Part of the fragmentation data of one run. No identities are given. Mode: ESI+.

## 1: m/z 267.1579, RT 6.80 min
dominant:
250.152, 223.106, 232.065, 191.141, 95.078, 249.146, 135.120
intermediate:
241.767

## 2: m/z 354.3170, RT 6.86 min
dominant:
354.315, 331.302, 314.360, 331.226, 164.929
intermediate:
333.289, 138.098, 237.112, 313.294, 222.042, 183.105, 95.018, 314.288, 257.229

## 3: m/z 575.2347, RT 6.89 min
dominant:
365.140, 337.108
intermediate:
261.112, 262.113, 366.152, 337.018, 338.112, 366.124, 263.130, 261.156, 336.881, 261.037, 232.078, 233.075

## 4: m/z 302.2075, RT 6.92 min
dominant:
302.206
intermediate:
177.169, 190.062, 235.955

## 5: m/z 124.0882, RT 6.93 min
dominant:
124.086
intermediate:
113.968

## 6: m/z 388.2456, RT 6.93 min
dominant:
388.250
intermediate:
168.974, 219.026, 273.054, 195.122, 212.134, 240.193, 197.013, 177.100
minor:
276.117, 331.882

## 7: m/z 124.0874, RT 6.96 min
dominant:
124.088
intermediate:
124.002
minor:
124.200, 123.128

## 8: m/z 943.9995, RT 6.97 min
dominant:
944.002, 199.069
intermediate:
537.062, 395.089, 601.065, 331.194, 365.119, 382.853, 388.719, 676.008, 363.016, 631.734, 597.314, 629.209

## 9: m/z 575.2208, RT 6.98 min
dominant:
365.129, 337.102, 261.108, 262.096, 366.138, 367.160
intermediate:
338.104, 233.079, 308.150, 311.185, 473.013, 537.341, 303.176, 364.958

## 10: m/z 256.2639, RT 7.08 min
dominant:
256.264
minor:
239.126, 105.033, 219.212, 160.084, 83.088, 221.131, 141.098, 187.175, 116.112, 103.075, 88.075

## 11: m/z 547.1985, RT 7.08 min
dominant:
337.107
intermediate:
338.106, 233.083
minor:
234.065, 202.050, 339.112, 231.041, 337.021, 307.121, 413.283, 510.811

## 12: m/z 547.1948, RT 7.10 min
dominant:
337.104, 338.104
intermediate:
337.017, 233.080, 336.979
minor:
231.064, 200.837, 294.947, 235.103, 458.935, 251.250, 545.392, 395.386, 235.046

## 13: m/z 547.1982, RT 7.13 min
dominant:
337.105
intermediate:
233.078, 338.119, 338.077
minor:
307.200, 337.023, 258.016, 251.022, 335.146, 232.894, 233.003, 447.281

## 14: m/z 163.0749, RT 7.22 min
dominant:
163.073, 105.034

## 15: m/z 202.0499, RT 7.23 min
dominant:
202.047
intermediate:
132.104, 178.996, 161.083

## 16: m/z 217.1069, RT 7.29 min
dominant:
217.110, 188.128
intermediate:
206.703

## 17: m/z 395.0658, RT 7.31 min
dominant:
337.099
intermediate:
353.158, 337.005, 353.438
minor:
338.095

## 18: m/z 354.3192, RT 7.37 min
dominant:
331.293, 313.288, 331.260, 332.309, 229.180, 113.094, 261.223, 147.087, 331.234, 285.065, 293.133, 313.215, 275.013
intermediate:
251.222

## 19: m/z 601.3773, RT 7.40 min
dominant:
323.183, 267.120, 365.143, 434.149, 261.102
intermediate:
323.148, 183.176, 325.190, 365.100, 337.077, 337.114, 416.169, 489.254, 367.133

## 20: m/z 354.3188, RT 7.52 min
dominant:
354.318, 331.301
intermediate:
332.312, 333.299, 313.297, 97.038, 313.015, 87.034, 99.066, 97.104, 163.077, 312.954, 131.107, 210.226

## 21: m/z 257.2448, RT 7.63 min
dominant:
257.247
intermediate:
111.081

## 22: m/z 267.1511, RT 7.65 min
dominant:
189.126, 223.214, 153.137, 232.098, 251.167

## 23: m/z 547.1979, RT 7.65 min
dominant:
337.105
intermediate:
233.080, 365.120, 276.164, 338.039, 261.092, 338.112, 338.071, 234.082, 481.948, 339.105
minor:
303.014, 429.207, 487.137

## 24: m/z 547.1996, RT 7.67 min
dominant:
337.105
intermediate:
338.107, 233.076, 255.176, 507.157
minor:
336.882, 339.105, 507.111, 353.194, 337.975, 434.254, 489.290, 366.154

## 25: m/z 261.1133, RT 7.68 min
dominant:
201.055, 217.081

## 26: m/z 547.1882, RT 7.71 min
dominant:
337.105
intermediate:
338.120, 233.081, 234.080, 299.926
minor:
339.099, 336.958, 218.087, 209.049, 365.119, 241.130, 232.875, 335.177

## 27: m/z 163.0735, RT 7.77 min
dominant:
163.072
intermediate:
105.027

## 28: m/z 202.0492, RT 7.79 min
dominant:
183.093

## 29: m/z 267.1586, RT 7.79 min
dominant:
265.113, 196.236, 221.990, 207.961

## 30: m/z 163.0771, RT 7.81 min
dominant:
163.078
intermediate:
105.019
minor:
78.091

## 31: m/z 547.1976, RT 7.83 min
dominant:
337.106
intermediate:
338.103, 233.078, 311.038, 291.113, 248.097, 247.194, 237.192
minor:
234.089, 323.148, 463.155, 251.117, 337.001, 475.231

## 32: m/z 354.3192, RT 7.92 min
dominant:
354.318, 331.303
intermediate:
332.296, 313.285, 333.311, 99.063, 95.017, 185.113, 99.023, 158.041, 337.227, 349.319, 117.073, 233.040

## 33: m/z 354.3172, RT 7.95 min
dominant:
331.307, 332.311
intermediate:
349.320, 131.090, 313.289, 230.135, 181.199, 118.076, 350.309, 161.092, 314.288, 114.070, 338.355, 111.110

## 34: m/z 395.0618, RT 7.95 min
dominant:
337.101, 337.061, 393.222
intermediate:
237.097, 338.111, 335.108, 338.046, 377.329, 275.825, 338.075, 393.192, 338.858, 353.259
minor:
340.150

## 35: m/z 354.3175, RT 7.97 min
dominant:
331.308, 331.264, 349.316, 313.296, 332.285, 332.307, 148.074, 338.358, 97.092, 149.082, 118.072, 117.083, 147.082
intermediate:
130.103

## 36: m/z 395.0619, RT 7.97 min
dominant:
337.111, 337.072
intermediate:
338.115, 393.230, 393.303, 199.150, 317.157, 336.947, 193.127, 377.174, 354.292

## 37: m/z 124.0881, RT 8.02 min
dominant:
124.086
minor:
107.053

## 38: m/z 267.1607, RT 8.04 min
dominant:
193.146, 233.066, 189.153, 189.137

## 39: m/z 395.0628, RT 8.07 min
dominant:
337.113
intermediate:
202.958, 277.172, 353.281, 393.232, 339.200, 216.933, 338.123, 393.090, 227.130, 195.048, 379.311, 377.338, 337.243

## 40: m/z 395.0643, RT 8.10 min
dominant:
337.095
intermediate:
361.298, 377.327, 339.178, 206.891, 338.111, 239.170, 313.999, 393.223, 339.086, 378.359, 347.259

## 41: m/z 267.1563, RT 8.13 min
dominant:
251.191, 101.416

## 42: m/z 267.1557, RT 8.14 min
dominant:
267.152
intermediate:
96.092, 80.951, 249.143, 181.085, 245.088
minor:
101.060

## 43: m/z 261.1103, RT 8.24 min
dominant:
261.113
intermediate:
217.130

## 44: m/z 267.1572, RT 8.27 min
dominant:
140.975, 230.148, 155.065, 231.051
intermediate:
182.885

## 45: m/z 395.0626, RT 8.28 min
dominant:
337.110, 337.082, 327.231, 338.109
intermediate:
265.078, 284.007, 393.212, 335.219, 393.294, 98.980

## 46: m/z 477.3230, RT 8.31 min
dominant:
477.325, 337.106
intermediate:
171.068, 365.198, 172.108, 338.091, 171.048, 211.100, 370.246, 172.072
minor:
231.000, 164.916, 363.176, 366.178

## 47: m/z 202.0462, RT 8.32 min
dominant:
202.049
intermediate:
174.053, 162.898

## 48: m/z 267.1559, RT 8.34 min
dominant:
267.155
intermediate:
156.905, 249.153, 249.213
minor:
251.208

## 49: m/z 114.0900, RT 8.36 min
dominant:
114.095, 113.087
intermediate:
114.149, 114.127

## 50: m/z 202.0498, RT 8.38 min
dominant:
202.048
intermediate:
181.996, 140.139

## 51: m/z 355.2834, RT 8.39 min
dominant:
355.283
intermediate:
331.296, 111.118, 353.072, 183.129, 222.054, 339.009, 320.997, 131.086
minor:
183.081, 242.146, 323.896, 338.292

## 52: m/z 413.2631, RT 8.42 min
dominant:
413.260
intermediate:
411.350, 367.324, 285.075, 221.920, 189.020, 177.048, 318.312, 266.258, 163.084, 209.128, 342.985, 408.750
minor:
301.134

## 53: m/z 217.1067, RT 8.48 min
dominant:
119.657

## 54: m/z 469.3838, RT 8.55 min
dominant:
469.388
intermediate:
125.096
minor:
337.093, 233.080, 204.046, 193.067, 467.245, 215.082, 421.853, 244.179, 381.330

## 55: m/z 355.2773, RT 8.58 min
dominant:
353.227, 353.199, 215.099, 222.027, 283.002, 263.110, 353.144, 331.258, 353.272

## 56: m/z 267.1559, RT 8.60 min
dominant:
205.162, 227.153, 250.955, 265.152, 186.083, 198.027, 249.117

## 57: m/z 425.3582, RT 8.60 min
dominant:
425.360
intermediate:
180.967, 365.124, 354.008, 356.909, 423.176, 279.195, 181.996, 423.270, 350.206, 180.994, 242.008, 205.124, 277.787

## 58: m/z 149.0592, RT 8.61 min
dominant:
149.062, 105.024

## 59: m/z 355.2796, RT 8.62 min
dominant:
353.265, 169.128, 198.982, 331.317, 353.340, 222.056, 353.210, 308.172, 319.142
intermediate:
267.018, 212.139, 295.750

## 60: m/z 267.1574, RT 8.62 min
dominant:
203.149, 196.977
intermediate:
227.784

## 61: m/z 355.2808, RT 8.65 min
dominant:
355.285
intermediate:
242.054, 353.285, 349.307, 184.896, 312.322, 353.253, 353.356, 337.275
minor:
313.318, 353.189

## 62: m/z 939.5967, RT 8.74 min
dominant:
939.592
intermediate:
337.110, 936.667, 233.163
minor:
219.179, 338.110, 337.075, 117.084, 227.202, 527.290, 632.366, 886.667, 352.210, 389.215

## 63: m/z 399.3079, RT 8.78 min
dominant:
399.313
intermediate:
338.107, 325.181, 337.108

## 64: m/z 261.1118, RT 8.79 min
dominant:
160.248, 94.011

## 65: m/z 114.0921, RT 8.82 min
dominant:
114.092
intermediate:
96.079

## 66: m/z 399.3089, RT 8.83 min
dominant:
399.309
intermediate:
381.264, 215.115, 271.135, 339.119, 242.830, 184.864, 380.320, 337.076

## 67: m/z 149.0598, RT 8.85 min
dominant:
149.061
intermediate:
105.038

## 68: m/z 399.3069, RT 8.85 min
dominant:
399.306, 337.113
intermediate:
233.118, 164.072, 293.214, 171.042, 197.011, 338.113, 341.306, 191.056, 338.063, 329.164, 396.070
minor:
308.789

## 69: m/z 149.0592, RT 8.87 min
dominant:
149.062, 105.029
intermediate:
135.005

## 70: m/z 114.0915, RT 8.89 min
dominant:
114.092
intermediate:
97.056

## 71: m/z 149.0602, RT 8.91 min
dominant:
149.058
intermediate:
105.024, 142.029

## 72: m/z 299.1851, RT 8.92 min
dominant:
299.186
intermediate:
95.090, 257.260, 154.086, 281.246, 162.909, 253.173, 297.172

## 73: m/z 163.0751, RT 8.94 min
dominant:
95.059, 105.034, 157.942

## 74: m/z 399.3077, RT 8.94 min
dominant:
399.304
intermediate:
163.077, 337.110, 251.169, 233.076, 397.225, 339.073
minor:
243.058

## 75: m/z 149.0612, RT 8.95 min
dominant:
149.060
intermediate:
110.092, 105.029

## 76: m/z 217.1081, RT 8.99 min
dominant:
217.104
intermediate:
176.074, 95.083

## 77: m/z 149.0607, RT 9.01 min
dominant:
149.064
intermediate:
105.026

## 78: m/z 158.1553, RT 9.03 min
dominant:
158.154
intermediate:
90.983

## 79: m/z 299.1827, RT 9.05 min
dominant:
299.184
intermediate:
219.141, 253.181, 127.080, 262.227, 297.148, 280.249, 133.073, 283.239, 294.284, 240.023

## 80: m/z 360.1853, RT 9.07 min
dominant:
163.075
intermediate:
341.303, 280.244, 163.028, 105.037, 340.320, 317.109, 162.877
minor:
281.175, 235.890

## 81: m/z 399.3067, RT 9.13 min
dominant:
399.312, 338.117
intermediate:
337.101, 272.147, 233.027
minor:
339.257, 341.860

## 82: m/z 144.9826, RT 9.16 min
dominant:
144.980, 121.968
intermediate:
103.957, 131.967, 123.956, 122.149

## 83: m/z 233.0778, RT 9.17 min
dominant:
233.080
intermediate:
192.091

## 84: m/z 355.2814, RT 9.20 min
dominant:
355.279
intermediate:
338.327, 223.063, 351.835, 352.998

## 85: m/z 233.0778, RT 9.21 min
dominant:
233.080
intermediate:
215.087, 190.887, 231.240
minor:
229.843

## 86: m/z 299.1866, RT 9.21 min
dominant:
299.183
intermediate:
252.226, 213.047, 261.197, 233.208, 169.128, 279.226, 283.171, 183.131
minor:
282.844

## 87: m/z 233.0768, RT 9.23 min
dominant:
190.904, 191.895, 118.088

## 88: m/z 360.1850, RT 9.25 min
dominant:
163.070, 164.078, 105.036
intermediate:
344.147, 163.038, 125.093, 106.038, 280.239

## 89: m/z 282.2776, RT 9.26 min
dominant:
198.227, 95.090, 123.118, 267.006, 263.086, 265.149, 265.128, 191.182, 225.108

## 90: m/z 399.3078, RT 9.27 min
dominant:
399.305
intermediate:
308.822, 299.160, 337.119, 379.235, 380.376, 209.114, 199.063, 338.115, 272.133, 190.871, 260.112, 269.071, 397.137

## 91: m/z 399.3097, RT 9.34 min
dominant:
399.314
intermediate:
199.053, 397.300, 337.109, 323.224
minor:
341.171, 318.039

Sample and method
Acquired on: maXis
Sample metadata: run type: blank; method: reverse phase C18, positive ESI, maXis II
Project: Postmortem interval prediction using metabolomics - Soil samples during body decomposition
